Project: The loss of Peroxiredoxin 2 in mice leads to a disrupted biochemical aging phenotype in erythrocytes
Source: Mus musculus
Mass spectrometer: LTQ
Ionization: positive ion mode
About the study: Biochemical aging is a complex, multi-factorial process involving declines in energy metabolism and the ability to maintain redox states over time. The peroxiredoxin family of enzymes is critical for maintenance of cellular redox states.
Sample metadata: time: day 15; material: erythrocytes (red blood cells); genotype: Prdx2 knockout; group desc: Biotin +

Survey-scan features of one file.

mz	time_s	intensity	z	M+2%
226.0	119	1.3e5	1	-
195.1	119	7.6e4	-	-
220.1	123	1.3e5	1	-
210.1	133	1.8e7	1	2
419.0	133	1.1e6	1	6
418.4	133	4.3e5	-	-
256.0	136	8.3e4	1	-
270.0	136	1.8e5	1	-
316.2	136	8.1e4	1	-
130.2	138	9.7e5	1	-
240.0	139	8.4e4	1	-
114.1	149	2.5e5	1	-
314.1	150	1.8e5	1	5
197.0	155	2.0e5	-	-
198.1	155	7.8e4	-	-
169.1	156	1.1e6	-	-
170.1	156	2.6e5	-	-
187.0	156	2.0e5	1	-
191.1	156	1.7e5	-	-
168.2	156	2.3e5	-	-
201.3	157	6.7e5	-	-
185.1	157	9.9e6	1	-
201.9	157	2.7e6	1	-
368.8	157	2.5e6	1	3
368.0	157	5.1e5	-	-
390.9	157	4.3e5	1	4
207.1	157	4.3e5	1	-
457.1	157	1.1e5	1	-
367.4	157	1.0e5	-	-
605.9	157	8.4e4	1	-
390.2	158	9.2e4	-	-
344.1	161	7.2e4	1	-
358.1	161	1.2e5	1	6
358.0	162	1.5e5	1	5
200.1	165	4.6e7	1	-
202.0	165	1.4e7	1	1
398.7	165	8.7e5	1	-
400.8	165	6.1e5	1	22
398.1	165	2.0e5	-	-
593.8	165	9.1e4	1	-
169.1	167	1.1e5	-	-
388.2	171	9.7e4	1	9
186.1	171	8.8e4	-	-
402.2	171	1.3e5	1	4
244.0	177	8.3e6	1	-
246.0	177	7.7e6	1	1
488.6	177	2.4e5	1	-
490.6	177	1.4e5	1	-
486.6	177	1.1e5	-	-
487.8	177	7.6e4	-	-
197.1	179	1.4e5	-	-
432.2	179	9.1e4	1	6
195.9	180	1.4e5	-	-
446.2	180	9.7e4	1	4
124.1	185	8.3e4	-	-
182.2	185	8.1e4	-	-
299.1	186	8.6e5	1	11
490.2	188	7.3e4	1	-
275.9	190	1.1e5	1	-
234.0	191	7.3e6	1	2
217.1	191	2.2e6	1	2
454.9	191	7.2e5	1	4
239.1	191	4.6e5	1	-
449.6	191	3.5e5	1	4
448.9	191	9.5e4	-	-
442.0	195	1.2e5	1	12
327.0	195	3.4e5	1	11
124.1	201	8.6e4	-	-
151.1	204	1.7e6	1	2
173.0	204	1.3e5	-	-
150.2	205	1.4e5	-	-
199.0	213	5.2e6	1	2
204.1	213	5.1e5	1	-
383.9	213	8.0e4	-	-
181.1	213	7.0e6	-	-
182.2	213	1.9e6	1	3
203.0	213	1.9e6	-	-
445.9	213	1.3e5	-	-
423.2	213	8.5e4	-	-
197.9	214	1.9e7	-	-
180.2	214	9.1e5	-	-
135.2	214	6.4e5	-	-
377.6	214	4.4e5	1	12
136.2	214	1.9e5	1	-
360.7	214	1.7e5	1	25
382.9	214	1.5e5	-	-
315.0	214	1.2e5	1	-
579.0	214	8.8e4	-	-
580.1	214	8.4e4	1	-
179.1	214	8.4e4	-	-
202.1	214	2.0e5	-	-
377.1	214	1.3e5	-	-
239.9	214	8.9e4	-	-
186.1	216	7.9e4	-	-
463.9	219	7.2e4	1	8
124.1	221	7.4e4	-	-
316.0	226	1.3e5	1	-
150.1	227	2.8e5	-	-
361.1	234	1.2e5	1	8
206.1	235	1.1e5	-	-
288.2	236	1.0e5	-	-
212.0	251	2.0e6	1	4
195.1	251	3.8e5	-	-
195.9	251	1.5e5	-	-
217.1	251	1.3e5	-	-
254.0	251	1.2e5	-	-
194.3	252	8.2e4	-	-
278.2	253	1.2e7	1	2
227.0	274	3.6e5	1	-
268.0	274	9.7e4	-	-
225.9	275	1.3e6	-	-
209.1	275	1.9e5	-	-
231.1	275	1.0e5	-	-
390.0	276	2.5e5	1	11
389.0	276	1.7e5	-	-
388.0	276	1.0e5	-	-
394.5	276	9.3e4	-	-
514.2	276	1.8e5	1	11
332.0	277	2.8e5	-	-
333.0	277	1.3e5	1	21
329.9	277	1.0e5	-	-
330.9	278	4.8e5	-	-
314.2	278	1.6e5	-	-
268.2	278	1.3e5	-	-
336.2	278	1.1e5	-	-
330.2	278	1.1e5	-	-
315.1	278	8.9e4	-	-
615.2	279	5.3e5	1	12
223.0	281	3.4e5	1	-
173.0	281	1.4e5	-	-
559.1	282	7.5e4	1	-
567.8	283	7.7e4	-	-
585.4	284	1.4e5	1	24
727.2	284	8.8e4	1	-
576.5	284	7.9e4	-	-
440.2	284	7.3e4	1	-
594.4	284	3.4e5	1	15
738.2	284	1.0e5	1	-
603.0	284	2.1e5	-	-
603.9	284	1.6e5	1	9
484.2	284	1.0e5	1	6
749.2	284	9.9e4	1	-
611.8	285	3.0e5	1	21
760.2	285	9.2e4	1	-
620.7	285	2.8e5	1	29
771.1	285	1.2e5	-	-
629.4	286	3.6e5	1	21
782.1	286	2.0e5	-	-
528.3	286	9.1e4	1	-
638.3	286	4.2e5	1	18
793.2	286	1.8e5	1	9
634.7	286	1.4e5	-	-
647.1	286	4.2e5	1	26
542.3	286	1.9e5	1	-
656.7	286	1.6e5	-	-
804.1	286	1.5e5	1	-
643.5	286	1.1e5	-	-
534.9	286	9.6e4	-	-
644.3	286	7.8e4	-	-
535.7	286	7.6e4	1	20
655.9	287	5.4e5	1	30
549.6	287	3.4e5	1	-
652.4	287	1.6e5	-	-
171.1	287	9.3e4	-	-
643.0	287	8.3e4	-	-
188.1	287	8.3e4	-	-
664.7	287	4.0e5	-	-
665.6	287	3.0e5	1	-
556.9	287	2.9e5	-	-
557.8	287	2.3e5	1	13
661.2	287	1.7e5	1	-
158.2	287	9.4e4	-	-
554.2	287	7.2e4	-	-
673.5	288	4.7e5	1	-
565.1	288	3.1e5	-	-
564.3	288	2.6e5	-	-
670.0	288	2.1e5	1	-
678.8	288	1.7e5	-	-
837.3	288	1.6e5	1	-
826.4	288	1.3e5	1	-
672.0	288	9.9e4	-	-
668.5	288	7.7e4	-	-
833.0	288	7.2e4	-	-
571.6	288	4.2e5	-	-
682.3	288	3.9e5	-	-
692.0	288	3.8e5	1	17
572.5	288	3.0e5	1	-
683.2	288	2.8e5	-	-
848.3	288	1.6e5	1	-
244.2	288	1.5e5	-	-
687.5	288	9.3e4	-	-
569.4	288	8.7e4	-	-
272.1	288	7.6e4	-	-
587.2	288	6.0e5	1	9
691.0	288	5.3e5	-	-
684.2	288	3.5e5	1	29
579.8	288	2.8e5	-	-
580.7	288	1.8e5	-	-
859.3	288	1.7e5	-	-
696.3	288	1.7e5	-	-
583.5	288	1.5e5	-	-
256.0	288	1.5e5	1	-
689.6	288	1.1e5	-	-
576.2	288	1.0e5	-	-
677.4	288	9.9e4	-	-
569.0	288	9.9e4	1	-
680.7	288	8.8e4	-	-
870.0	288	7.2e4	-	-
616.2	289	1.8e6	1	9
593.7	289	5.4e5	-	-
601.0	289	5.0e5	1	-
699.9	289	5.0e5	1	-
708.7	289	4.6e5	-	-
709.6	289	3.9e5	1	18
594.5	289	3.7e5	1	-
705.2	289	1.9e5	1	-
614.2	289	1.6e5	-	-
881.8	289	1.2e5	-	-
881.0	289	1.1e5	-	-
707.2	289	1.0e5	-	-
695.1	289	9.4e4	-	-
698.4	289	8.3e4	-	-
703.9	289	7.2e4	-	-
608.3	289	5.4e5	-	-
717.4	289	4.5e5	1	-
609.2	289	3.6e5	-	-
602.7	289	2.4e5	-	-
719.3	289	2.3e5	-	-
728.3	289	2.0e5	-	-
714.0	289	1.8e5	1	-
598.2	289	1.3e5	-	-
448.1	289	1.2e5	1	26
892.2	289	1.2e5	-	-
591.4	289	1.2e5	1	-
712.6	289	1.1e5	-	-
598.9	289	1.1e5	1	-
903.2	289	1.1e5	-	-
716.0	289	9.3e4	-	-
735.2	290	4.3e5	1	-
737.0	290	2.6e5	1	19
605.6	290	2.2e5	-	-
731.7	290	1.2e5	1	-
612.9	290	1.2e5	-	-
724.3	290	7.7e4	-	-
915.3	290	7.5e4	-	-
623.0	290	4.9e5	-	-
623.8	290	4.9e5	1	-
752.8	290	3.7e5	1	-
744.8	290	3.2e5	1	-
743.7	290	3.1e5	-	-
631.2	290	2.7e5	-	-
627.7	290	2.4e5	1	-
740.6	290	1.5e5	1	-
620.2	290	1.4e5	-	-
749.3	290	1.2e5	1	-
742.3	290	9.7e4	-	-
619.2	290	8.0e4	-	-
640.2	290	7.7e4	-	-
733.5	290	7.6e4	-	-
630.5	290	8.0e5	-	-
637.7	290	6.7e5	1	28
645.0	290	5.2e5	-	-
761.5	290	4.5e5	1	-
645.9	290	3.6e5	1	29
770.3	290	3.3e5	1	-
555.5	290	2.3e5	-	-
634.9	290	1.4e5	-	-
766.9	290	1.2e5	1	-
632.8	290	1.1e5	-	-
550.5	290	1.1e5	-	-
646.5	290	9.5e4	-	-
947.4	290	9.1e4	-	-
228.2	290	8.6e4	-	-
652.4	291	4.5e5	-	-
653.3	291	3.6e5	-	-
659.6	291	3.5e5	-	-
661.1	291	2.8e5	-	-
779.2	291	2.6e5	1	-
788.0	291	2.1e5	-	-
649.5	291	2.1e5	-	-
642.3	291	1.7e5	-	-
568.8	291	1.6e5	-	-
559.2	291	7.8e4	1	-
784.5	291	7.6e4	1	-
651.0	291	7.3e4	-	-
667.8	291	3.2e5	1	-
667.0	291	2.6e5	-	-
574.5	291	2.0e5	-	-
682.4	291	1.8e5	1	-
796.7	291	1.6e5	1	-
664.2	291	1.5e5	1	-
805.4	291	1.5e5	-	-
675.7	291	1.4e5	-	-
671.8	291	1.0e5	-	-
576.1	291	7.3e4	-	-
674.3	292	3.3e5	1	-
599.6	292	2.9e5	1	-
593.1	292	2.7e5	-	-
696.4	292	2.6e5	1	-
681.6	292	2.5e5	-	-
586.8	292	2.1e5	1	-
805.6	292	1.9e5	-	-
823.1	292	1.2e5	-	-
831.9	292	1.2e5	1	22
814.4	292	1.1e5	-	-
690.6	292	9.8e4	-	-
815.2	292	9.6e4	-	-
290.3	292	1.3e5	1	-
606.5	292	1.3e5	-	-
689.7	292	1.2e5	-	-
703.6	292	1.1e5	-	-
697.9	292	1.1e5	-	-
612.0	292	1.1e5	-	-
618.2	292	1.0e5	-	-
711.0	292	1.0e5	-	-
849.7	292	8.8e4	1	-
591.1	292	7.4e4	1	-
613.9	292	7.3e4	-	-
618.8	292	1.1e5	-	-
186.2	293	5.2e5	1	-
418.1	294	1.2e5	-	-
403.9	294	1.1e5	1	-
225.2	295	1.7e5	-	-
288.3	296	2.7e5	1	-
344.3	296	9.5e4	-	-
304.3	296	7.6e4	-	-
498.2	296	7.1e4	1	-
542.2	296	8.9e4	1	-
377.3	297	8.8e4	1	-
399.2	297	7.8e4	-	-
356.1	297	7.6e4	-	-
347.0	298	2.1e5	-	-
348.0	298	1.1e5	-	-
345.0	298	7.7e4	-	-
332.4	302	1.2e5	1	-
248.0	302	1.9e5	1	26
316.3	302	1.4e5	-	-
231.1	302	8.1e4	-	-
292.0	303	4.0e5	1	-
297.2	303	1.6e5	1	-
300.2	303	4.8e5	1	-
232.0	304	2.6e5	1	-
263.9	304	1.4e5	1	12
269.2	304	1.3e5	-	-
215.1	304	8.6e4	-	-
302.3	305	7.5e5	1	-
234.0	305	1.0e5	-	-
254.1	305	1.0e5	-	-
424.3	305	9.7e4	-	-
412.2	305	9.0e4	-	-
291.2	305	7.4e4	-	-
402.4	305	8.6e4	1	-
360.4	305	8.6e4	-	-
431.9	306	3.4e6	1	6
437.2	306	5.9e5	1	9
474.0	306	2.7e5	1	-
446.2	306	9.6e4	1	-
431.3	306	1.6e5	-	-
217.0	306	9.8e4	-	-
239.2	306	9.1e4	-	-
400.4	307	7.3e5	1	-
419.1	307	3.6e5	1	23
426.3	307	3.2e5	1	-
422.2	307	9.7e4	-	-
423.3	307	8.8e4	-	-
399.2	307	8.8e4	-	-
415.3	307	7.6e4	-	-
440.3	307	7.4e4	-	-
417.1	307	4.0e5	-	-
262.0	308	3.1e6	1	2
245.0	308	1.1e6	-	-
267.2	308	7.8e5	1	-
261.4	308	4.0e5	-	-
510.7	308	2.2e5	-	-
430.4	308	1.5e5	-	-
388.4	308	1.4e5	-	-
316.1	308	1.3e5	1	-
684.9	309	1.7e5	1	-
367.3	309	1.2e5	-	-
216.1	309	1.1e5	-	-
418.4	309	8.5e4	-	-
403.8	309	1.6e5	1	11
362.0	309	1.4e5	-	-
244.3	309	8.2e4	-	-
387.2	309	7.5e4	-	-
428.4	309	2.9e5	1	-
319.3	309	8.3e4	-	-
276.2	309	7.9e4	-	-
246.1	310	3.7e6	1	2
277.9	310	2.5e6	1	2
283.2	310	1.1e6	1	-
229.1	310	1.0e6	1	3
277.3	310	4.9e5	-	-
228.4	310	3.1e5	-	-
251.2	310	2.8e5	1	-
542.2	310	1.1e5	1	-
700.8	310	7.3e4	1	-
468.4	310	9.0e4	1	-
762.3	311	1.6e5	-	-
354.2	311	1.7e7	1	3
